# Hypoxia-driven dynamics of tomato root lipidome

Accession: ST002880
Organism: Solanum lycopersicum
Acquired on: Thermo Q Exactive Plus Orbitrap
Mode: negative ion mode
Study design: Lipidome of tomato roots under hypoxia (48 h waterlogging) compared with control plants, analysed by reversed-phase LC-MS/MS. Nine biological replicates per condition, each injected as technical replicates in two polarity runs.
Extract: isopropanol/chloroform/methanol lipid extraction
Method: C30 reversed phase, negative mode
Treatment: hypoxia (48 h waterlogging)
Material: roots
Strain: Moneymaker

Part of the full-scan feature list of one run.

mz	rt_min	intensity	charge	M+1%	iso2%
339.200	2.85	5.4e5	1	25	-
337.206	2.85	1.6e5	-	-	-
112.945	2.85	7.1e4	-	-	-
114.933	2.88	7.0e5	-	-	-
100.925	2.93	5.9e5	-	-	-
344.093	2.93	1.9e5	-	-	-
115.959	2.96	1.5e5	-	-	-
115.878	2.96	1.4e5	-	-	-
666.060	2.96	1.2e5	1	56	-
115.916	3.01	1.7e5	-	-	-
241.913	3.01	8.2e4	-	-	-
585.305	3.01	5.6e4	-	-	-
113.023	3.06	1.7e5	-	-	-
160.892	3.06	7.8e4	-	-	-
566.346	3.09	1.6e5	1	31	-
116.924	3.09	1.5e5	-	-	-
144.917	3.09	1.3e5	-	-	-
144.979	3.09	1.1e5	-	-	-
116.969	3.09	9.2e4	-	-	-
112.980	3.09	6.5e4	-	-	-
115.960	3.12	1.7e5	-	-	-
287.904	3.12	1.2e5	-	-	-
132.927	3.14	5.7e4	-	-	-
513.333	3.17	6.6e4	-	-	-
220.877	3.17	5.9e4	-	-	-
381.232	3.19	1.1e5	-	-	-
527.348	3.19	5.6e4	-	-	-
115.879	3.22	1.8e5	-	-	-
112.945	3.22	8.1e4	-	-	-
193.931	3.22	7.7e4	-	-	-
158.909	3.22	7.0e4	-	-	-
134.894	3.25	6.7e5	-	-	-
100.925	3.25	6.2e5	-	-	-
144.916	3.25	1.3e5	-	-	-
257.212	3.25	1.2e5	-	-	-
112.980	3.30	9.1e4	-	-	-
345.207	3.30	6.1e4	-	-	-
226.978	3.33	1.5e5	-	-	-
299.202	3.33	1.4e5	1	23	-
558.102	3.33	1.1e5	-	-	-
432.297	3.33	5.7e4	-	-	-
444.125	3.35	3.8e5	1	34	-
572.384	3.35	2.2e5	-	-	-
112.988	3.35	8.9e4	-	-	-
428.129	3.35	8.1e4	-	-	-
130.928	3.38	4.5e5	-	-	-
399.127	3.38	1.9e5	1	26	-
146.930	3.38	1.5e5	-	-	-
497.289	3.38	7.1e4	-	-	-
115.915	3.41	1.9e5	-	-	-
112.998	3.41	5.9e4	-	-	-
425.258	3.43	8.4e4	-	-	-
358.109	3.43	5.6e4	-	-	-
484.332	3.46	4.3e5	-	-	-
478.294	3.46	8.6e4	-	-	-
634.268	3.46	8.0e4	-	-	-
163.921	3.49	8.6e4	-	-	-
300.776	3.49	6.7e4	-	-	-
100.925	3.51	6.2e5	-	-	-
295.228	3.51	4.7e5	1	19	-
221.182	3.51	4.6e5	-	-	-
115.916	3.51	1.8e5	-	-	-
415.881	3.51	1.7e5	-	-	-
301.904	3.51	1.6e5	-	-	-
473.283	3.51	1.2e5	1	38	-
219.282	3.54	1.6e5	1	20	-
321.211	3.57	6.7e5	1	16	-
163.896	3.57	1.7e5	-	-	-
294.180	3.57	1.3e5	-	-	-
277.875	3.57	1.2e5	-	-	-
234.820	3.57	9.7e4	-	-	-
139.002	3.57	8.1e4	-	-	-
294.870	3.57	8.0e4	-	-	-
181.889	3.57	7.2e4	-	-	-
165.893	3.57	5.8e4	-	-	-
580.362	3.59	6.4e4	-	-	-
469.284	3.59	5.7e4	-	-	-
200.851	3.62	4.0e5	-	-	-
557.359	3.62	3.2e5	1	28	-
219.164	3.62	2.4e5	-	-	-
524.299	3.62	1.8e5	-	-	-
295.867	3.62	1.1e5	1	25	-
116.887	3.62	7.3e4	-	-	-
183.855	3.62	6.8e4	-	-	-
257.909	3.65	3.9e5	-	-	-
718.431	3.65	9.0e4	-	-	-
321.814	3.65	8.0e4	-	-	-
135.901	3.65	6.9e4	-	-	-
289.847	3.67	9.2e4	-	-	-
358.826	3.67	6.9e4	1	34	-
183.934	3.67	5.8e4	-	-	-
293.870	3.70	2.6e5	-	-	-
228.905	3.70	6.8e4	-	-	-
403.824	3.70	5.6e4	-	-	-
179.891	3.73	1.2e5	-	-	-
213.918	3.78	2.0e5	-	-	-
218.849	3.78	5.5e4	-	-	-
131.914	3.81	3.6e5	-	-	-
115.915	3.81	1.9e5	-	-	-
371.886	3.81	1.6e5	1	29	-
148.938	3.81	1.3e5	-	-	-
466.294	3.86	6.0e5	1	22	-
100.925	3.86	6.0e5	-	-	-
244.849	3.86	2.9e5	-	-	-
299.776	3.88	1.5e5	-	-	-
335.912	3.88	1.1e5	1	27	-
116.969	3.88	8.3e4	-	-	-
197.856	3.91	2.2e5	-	-	-
245.849	3.91	6.7e4	-	-	-
115.879	3.94	1.8e5	-	-	-
144.866	3.94	1.2e5	-	-	-
144.917	3.96	1.4e5	-	-	-
173.081	3.99	6.8e5	-	-	-
159.065	3.99	3.5e5	-	-	-
137.023	3.99	3.4e5	-	-	-
201.113	3.99	2.6e5	-	-	-
228.853	3.99	1.6e5	-	-	-
215.128	3.99	8.8e4	-	-	-
233.066	3.99	8.7e4	-	-	-
112.989	3.99	8.2e4	-	-	-
305.897	3.99	7.9e4	-	-	-
111.007	3.99	6.8e4	-	-	-
112.998	3.99	6.6e4	-	-	-
144.930	3.99	5.8e4	-	-	-
114.933	4.04	6.8e5	-	-	-
100.925	4.04	6.5e5	-	-	-
144.979	4.04	1.1e5	-	-	-
132.971	4.04	5.6e4	-	-	-
406.146	4.07	1.1e5	-	-	-
132.915	4.07	6.3e4	-	-	-
339.233	4.09	2.1e5	1	28	-
158.981	4.09	1.1e5	-	-	-
130.928	4.15	4.4e5	-	-	-
293.212	4.15	1.7e5	1	19	-
438.135	4.15	1.6e5	1	32	-
393.138	4.15	1.6e5	-	-	-
202.939	4.15	5.5e4	-	-	-
115.961	4.17	9.2e4	-	-	-
373.105	4.17	5.8e4	-	-	-
112.998	4.17	5.6e4	-	-	-
112.980	4.20	1.1e5	-	-	-
112.945	4.20	1.1e5	-	-	-
115.878	4.22	1.8e5	-	-	-
158.983	4.22	1.3e5	-	-	-
158.909	4.22	1.0e5	-	-	-
550.145	4.22	7.2e4	-	-	-
409.233	4.25	1.1e5	-	-	-
115.940	4.25	6.4e4	-	-	-
100.925	4.28	5.3e5	-	-	-
113.023	4.28	1.6e5	-	-	-
158.967	4.28	1.3e5	-	-	-
490.128	4.28	7.0e4	-	-	-
127.039	4.28	6.7e4	-	-	-
158.982	4.30	1.2e5	-	-	-
664.420	4.30	6.1e4	-	-	-
130.928	4.32	4.4e5	-	-	-
277.217	4.32	4.0e5	1	18	-
323.223	4.32	1.4e5	-	-	-
159.039	4.32	1.3e5	-	-	-
116.924	4.32	1.2e5	-	-	-
158.969	4.32	1.1e5	-	-	-
420.146	4.32	8.9e4	-	-	-
193.931	4.32	7.7e4	-	-	-
375.148	4.32	6.1e4	-	-	-
536.118	4.34	2.4e5	1	50	14
226.978	4.34	2.3e5	-	-	-
112.981	4.34	9.4e4	-	-	-
158.911	4.34	8.0e4	-	-	-
157.983	4.34	5.5e4	-	-	-
112.980	4.37	1.1e5	-	-	-
248.960	4.37	7.1e4	-	-	-
116.886	4.40	8.5e4	-	-	-
100.929	4.40	5.6e4	-	-	-
372.125	4.42	2.8e5	-	-	-
486.102	4.42	7.5e4	-	-	-
112.946	4.42	7.2e4	-	-	-
115.915	4.48	1.7e5	-	-	-
179.891	4.48	9.2e4	-	-	-
144.916	4.50	1.2e5	-	-	-
335.912	4.50	1.1e5	-	-	-
144.866	4.53	1.0e5	-	-	-
116.969	4.53	8.6e4	-	-	-
373.127	4.61	6.7e4	-	-	-
737.397	4.64	1.2e5	1	35	-
327.127	4.66	2.1e5	-	-	-
115.916	4.66	1.6e5	-	-	-
116.924	4.66	1.1e5	-	-	-
297.244	4.68	1.1e5	-	-	-
100.925	4.71	6.1e5	-	-	-
115.961	4.79	1.6e5	-	-	-
218.849	4.82	5.6e4	-	-	-
130.928	4.84	4.4e5	-	-	-
257.909	4.84	3.1e5	-	-	-
115.915	4.84	1.6e5	-	-	-
201.849	4.84	1.1e5	-	-	-
112.980	4.84	6.7e4	-	-	-
112.946	4.84	6.4e4	-	-	-
213.918	4.87	1.8e5	-	-	-
371.886	4.90	1.5e5	-	-	-
163.896	4.90	7.8e4	-	-	-
568.362	4.92	1.9e5	1	25	-
144.866	4.94	1.1e5	-	-	-
193.931	5.00	6.6e4	-	-	-
398.140	5.02	9.3e4	1	21	-
353.143	5.02	7.4e4	-	-	-
300.784	5.02	5.5e4	-	-	-
144.980	5.05	1.0e5	-	-	-
187.926	5.05	8.7e4	-	-	-
144.930	5.08	5.6e4	-	-	-
277.899	5.10	6.2e4	-	-	-
480.310	5.13	1.5e5	1	40	-
119.923	5.15	2.4e5	-	-	-
115.916	5.15	2.0e5	-	-	-
285.244	5.15	1.9e5	1	21	-
100.925	5.20	6.2e5	-	-	-
132.927	5.20	6.0e4	-	-	-
115.923	5.22	1.9e5	-	-	-
112.945	5.22	1.0e5	-	-	-
120.921	5.22	6.8e4	-	-	-
158.966	5.25	1.1e5	-	-	-
116.887	5.25	9.7e4	-	-	-
115.961	5.28	1.8e5	-	-	-
116.924	5.28	1.3e5	-	-	-
159.041	5.28	1.2e5	-	-	-
144.918	5.28	1.1e5	-	-	-
115.039	5.28	8.8e4	-	-	-
116.969	5.28	8.5e4	-	-	-
581.140	5.30	1.8e5	1	41	36
148.938	5.30	1.5e5	-	-	-
112.998	5.30	8.4e4	-	-	-
239.060	5.33	1.7e5	-	-	-
193.931	5.33	8.5e4	-	-	-
408.161	5.33	8.5e4	-	-	-
158.967	5.36	2.2e5	-	-	-
115.915	5.36	1.9e5	-	-	-
112.980	5.36	1.4e5	-	-	-
779.407	5.36	1.2e5	1	58	-
484.955	5.36	6.2e4	-	-	-
471.333	5.36	5.9e4	-	-	-
294.951	5.36	5.6e4	-	-	-
248.960	5.38	1.4e5	-	-	-
113.023	5.41	2.2e5	-	-	-
159.039	5.41	2.1e5	1	14	-
115.959	5.41	2.1e5	-	-	-
422.162	5.41	1.6e5	-	-	-
116.968	5.41	1.0e5	-	-	-
437.206	5.41	7.5e4	-	-	-
159.982	5.41	7.0e4	-	-	-
132.927	5.41	6.5e4	-	-	-
500.967	5.41	5.8e4	-	-	-
158.981	5.44	1.9e5	-	-	-
112.980	5.44	1.4e5	-	-	-
280.898	5.44	8.9e4	-	-	-
100.965	5.44	6.2e4	-	-	-
341.143	5.46	2.2e5	1	16	-
115.915	5.46	2.2e5	-	-	-
386.140	5.46	1.8e5	-	-	-
591.262	5.46	1.6e5	1	47	-
115.907	5.46	5.8e4	-	-	-
130.928	5.49	5.0e5	-	-	-
134.921	5.49	3.1e5	-	-	-
375.275	5.49	2.1e5	1	20	-
116.924	5.49	1.4e5	-	-	-
157.983	5.49	8.4e4	-	-	-
428.187	5.49	7.9e4	-	-	-
330.857	5.49	7.7e4	-	-	-
150.888	5.49	7.3e4	-	-	-
518.915	5.49	6.3e4	-	-	-
482.957	5.49	5.8e4	-	-	-
136.890	5.51	6.0e5	-	-	-
117.924	5.51	2.7e5	-	-	-
135.894	5.51	2.2e5	-	-	-
349.242	5.51	1.5e5	-	-	-
429.195	5.51	1.3e5	1	37	-
144.959	5.51	1.2e5	-	-	-
137.891	5.51	9.9e4	-	-	-
190.888	5.51	7.7e4	-	-	-
112.998	5.51	5.8e4	-	-	-
115.926	5.51	5.7e4	-	-	-
588.171	5.51	5.6e4	-	-	-
198.864	5.54	2.8e5	-	-	-
132.899	5.54	1.3e5	-	-	-
261.914	5.54	1.1e5	-	-	-
462.254	5.54	7.0e4	-	-	-
265.145	5.54	6.7e4	-	-	-
167.974	5.54	6.1e4	-	-	-
463.012	5.54	5.7e4	-	-	-
256.906	5.57	5.9e5	-	-	-
339.233	5.57	5.9e5	1	28	-
201.858	5.57	5.2e5	-	-	-
325.239	5.57	4.7e5	1	25	-
260.899	5.57	3.0e5	-	-	-
158.968	5.57	2.3e5	-	-	-
158.909	5.57	2.2e5	-	-	-
377.164	5.57	2.0e5	1	16	-
395.153	5.57	1.2e5	-	-	-
408.335	5.57	1.1e5	-	-	-
496.973	5.57	1.1e5	-	-	-
158.984	5.57	9.6e4	-	-	-
498.970	5.57	9.3e4	-	-	-
658.391	5.57	8.6e4	-	-	-
414.127	5.57	8.4e4	-	-	-
536.139	5.57	7.4e4	-	-	-
132.872	5.57	7.2e4	-	-	-
559.473	5.57	6.0e4	-	-	-
100.899	5.57	5.9e4	-	-	-
159.041	5.59	1.6e5	-	-	-
383.259	5.59	1.6e5	-	-	-
307.904	5.59	7.9e4	-	-	-
530.934	5.59	7.7e4	-	-	-
116.969	5.59	6.8e4	-	-	-
221.878	5.59	5.5e4	-	-	-
130.928	5.62	4.5e5	-	-	-
226.978	5.62	2.7e5	-	-	-
112.945	5.62	1.3e5	-	-	-
112.981	5.62	1.1e5	-	-	-
492.144	5.62	7.4e4	-	-	-
353.212	5.62	5.6e4	-	-	-
195.033	5.62	5.6e4	-	-	-
112.980	5.65	1.1e5	-	-	-
100.925	5.67	6.3e5	-	-	-
313.239	5.67	1.5e5	1	23	-
386.141	5.70	1.3e5	1	30	-
132.926	5.73	5.6e4	-	-	-
116.886	5.75	1.1e5	-	-	-
132.927	5.75	6.4e4	-	-	-
159.982	5.75	5.5e4	-	-	-
115.879	5.78	2.1e5	-	-	-
144.916	5.80	1.3e5	-	-	-
116.924	5.80	1.3e5	-	-	-
144.866	5.80	1.1e5	-	-	-
100.929	5.80	5.6e4	-	-	-
100.925	5.83	6.9e5	-	-	-
130.928	5.83	4.3e5	-	-	-
115.915	5.83	2.1e5	-	-	-
179.891	5.85	6.1e4	-	-	-
163.921	5.88	7.0e4	-	-	-
305.897	5.91	8.8e4	-	-	-
289.847	5.91	6.2e4	-	-	-
299.259	5.93	1.4e5	-	-	-
163.896	5.96	5.8e4	-	-	-
287.904	5.98	7.8e4	-	-	-
457.318	5.98	6.2e4	-	-	-
245.849	5.98	5.6e4	-	-	-
403.158	6.01	8.3e4	-	-	-
144.867	6.01	8.0e4	-	-	-
131.914	6.04	3.2e5	-	-	-
134.921	6.04	2.2e5	-	-	-
115.879	6.04	1.7e5	-	-	-
116.886	6.04	9.5e4	-	-	-
448.156	6.06	1.0e5	1	41	-
257.909	6.09	2.5e5	-	-	-
244.849	6.09	2.4e5	-	-	-
300.784	6.09	5.6e4	-	-	-
176.912	6.16	1.2e5	-	-	-
115.915	6.21	1.9e5	-	-	-
100.925	6.24	6.5e5	-	-	-
115.960	6.24	1.8e5	-	-	-
144.917	6.24	1.2e5	-	-	-
144.979	6.24	1.1e5	-	-	-
112.980	6.24	8.8e4	-	-	-
116.968	6.24	8.5e4	-	-	-
415.882	6.34	1.4e5	1	31	-
119.931	6.34	9.5e4	-	-	-
471.333	6.34	9.2e4	-	-	-
438.172	6.34	6.1e4	-	-	-
173.925	6.40	2.5e5	-	-	-
213.918	6.40	1.5e5	-	-	-
144.928	6.40	1.3e5	-	-	-
295.867	6.40	6.5e4	-	-	-
234.820	6.40	5.8e4	-	-	-
418.876	6.45	3.2e5	1	36	-
371.886	6.45	1.3e5	1	27	-
201.849	6.45	1.1e5	-	-	-
100.925	6.48	5.8e5	-	-	-
301.904	6.48	1.4e5	-	-	-
144.917	6.48	1.3e5	-	-	-
299.259	6.48	1.1e5	-	-	-
335.912	6.48	1.1e5	-	-	-
277.875	6.48	6.0e4	-	-	-
115.878	6.50	1.6e5	-	-	-
157.900	6.50	1.2e5	-	-	-
211.079	6.53	1.6e5	-	-	-
214.909	6.53	9.0e4	-	-	-
115.915	6.56	2.0e5	-	-	-
112.980	6.56	1.3e5	-	-	-
130.928	6.58	4.3e5	-	-	-
510.988	6.61	6.2e4	-	-	-
490.786	6.61	5.8e4	-	-	-
107.925	6.61	5.6e4	-	-	-
401.158	6.64	5.8e5	-	-	-
501.314	6.64	2.4e5	1	39	-
158.967	6.64	2.3e5	-	-	-
159.040	6.64	2.1e5	-	-	-
144.959	6.64	1.3e5	-	-	-
280.898	6.64	1.0e5	-	-	-
437.206	6.64	7.5e4	-	-	-
384.263	6.64	6.9e4	-	-	-
560.962	6.64	6.5e4	-	-	-
112.997	6.64	6.0e4	-	-	-
